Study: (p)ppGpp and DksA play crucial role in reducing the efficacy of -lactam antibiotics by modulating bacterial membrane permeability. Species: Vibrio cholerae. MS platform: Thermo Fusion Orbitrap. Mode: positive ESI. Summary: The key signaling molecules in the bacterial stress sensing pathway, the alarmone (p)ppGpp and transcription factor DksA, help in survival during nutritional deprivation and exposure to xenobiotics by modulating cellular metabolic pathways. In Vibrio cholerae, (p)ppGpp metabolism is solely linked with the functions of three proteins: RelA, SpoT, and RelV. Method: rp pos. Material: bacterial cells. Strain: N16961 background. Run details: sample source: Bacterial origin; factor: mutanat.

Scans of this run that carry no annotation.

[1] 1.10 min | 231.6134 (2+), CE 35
m/z | 相対強度 (%)
:--- | :---
128.071 | 100
82.066 | 57
199.108 | 30
173.093 | 26
262.141 | 24
84.045 | 18
70.066 | 15
302.136 | 13
244.130 | 12
90.055 | 12
79.022 | 10
153.103 | 10
173.546 | 9
239.104 | 9
84.081 | 7
130.050 | 5
193.098 | 5
72.081 | 5

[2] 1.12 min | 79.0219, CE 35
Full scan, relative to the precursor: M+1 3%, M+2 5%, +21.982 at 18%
m/z | 相対強度 (%)
:--- | :---
63.998 | 100
79.022 | 81
61.011 | 21
62.019 | 7
62.990 | 4

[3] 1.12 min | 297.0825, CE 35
m/z | 相対強度 (%)
:--- | :---
283.031 | 100
267.000 | 84
73.047 | 73
281.051 | 57
91.058 | 37
225.044 | 33
79.021 | 16
107.086 | 13
221.782 | 12
290.040 | 12
186.833 | 12
53.925 | 12
272.910 | 11
56.020 | 11
111.932 | 11
137.981 | 11
146.020 | 10

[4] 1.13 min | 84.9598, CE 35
m/z | 相対強度 (%)
:--- | :---
56.312 | 100
70.819 | 96
79.017 | 84
53.607 | 81
56.637 | 78
56.506 | 76

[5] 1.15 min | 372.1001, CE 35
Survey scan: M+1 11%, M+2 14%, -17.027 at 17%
m/z | 相対強度 (%)
:--- | :---
91.058 | 100
73.047 | 93
356.072 | 77
286.011 | 72
285.011 | 48
269.979 | 20
74.047 | 15
92.057 | 14
268.980 | 13
355.072 | 11
74.051 | 10
92.061 | 10
300.064 | 6
268.000 | 4
61.011 | 4
149.045 | 3
167.056 | 3
299.063 | 3

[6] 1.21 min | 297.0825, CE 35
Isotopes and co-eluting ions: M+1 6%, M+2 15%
m/z | 相対強度 (%)
:--- | :---
283.031 | 100
267.000 | 93
73.047 | 71
281.052 | 66
91.058 | 42
225.043 | 36
69.070 | 14
265.020 | 14
224.869 | 12
129.110 | 12
75.027 | 12
181.996 | 11
60.039 | 11
253.287 | 11

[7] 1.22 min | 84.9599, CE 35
m/z | 相対強度 (%)
:--- | :---
69.333 | 100
67.054 | 97
72.220 | 92

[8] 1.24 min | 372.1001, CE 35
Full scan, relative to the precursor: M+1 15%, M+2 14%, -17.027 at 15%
m/z | 相対強度 (%)
:--- | :---
73.047 | 100
91.058 | 78
286.011 | 54
356.072 | 45
285.011 | 33
269.979 | 22
268.979 | 16
74.047 | 11
92.057 | 11
74.051 | 9
92.061 | 9
300.063 | 6
355.071 | 6
268.000 | 5
61.011 | 5
284.031 | 3
267.000 | 3
299.063 | 3

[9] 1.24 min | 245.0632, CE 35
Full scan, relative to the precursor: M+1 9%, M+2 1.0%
m/z | 相対強度 (%)
:--- | :---
245.064 | 100
98.577 | 6
86.443 | 5
62.574 | 5
51.901 | 5
53.664 | 5
69.799 | 5

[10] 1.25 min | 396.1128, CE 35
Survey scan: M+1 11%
m/z | 相対強度 (%)
:--- | :---
174.039 | 100
245.064 | 4
70.898 | 3
170.048 | 2
73.916 | 2
104.972 | 2
86.033 | 2
53.057 | 2
56.918 | 2

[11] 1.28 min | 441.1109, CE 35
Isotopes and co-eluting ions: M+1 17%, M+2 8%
m/z | 相対強度 (%)
:--- | :---
179.049 | 100
162.023 | 61
308.093 | 59
76.022 | 56
88.022 | 40
134.028 | 38
149.992 | 35
343.110 | 32
232.986 | 31
149.977 | 29
228.753 | 28
224.996 | 27
54.036 | 27

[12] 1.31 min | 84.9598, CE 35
m/z | 相対強度 (%)
:--- | :---
50.138 | 100
67.054 | 93
73.968 | 80
67.504 | 74
52.445 | 73
68.425 | 71
60.328 | 70
50.250 | 65
65.953 | 64
50.553 | 63
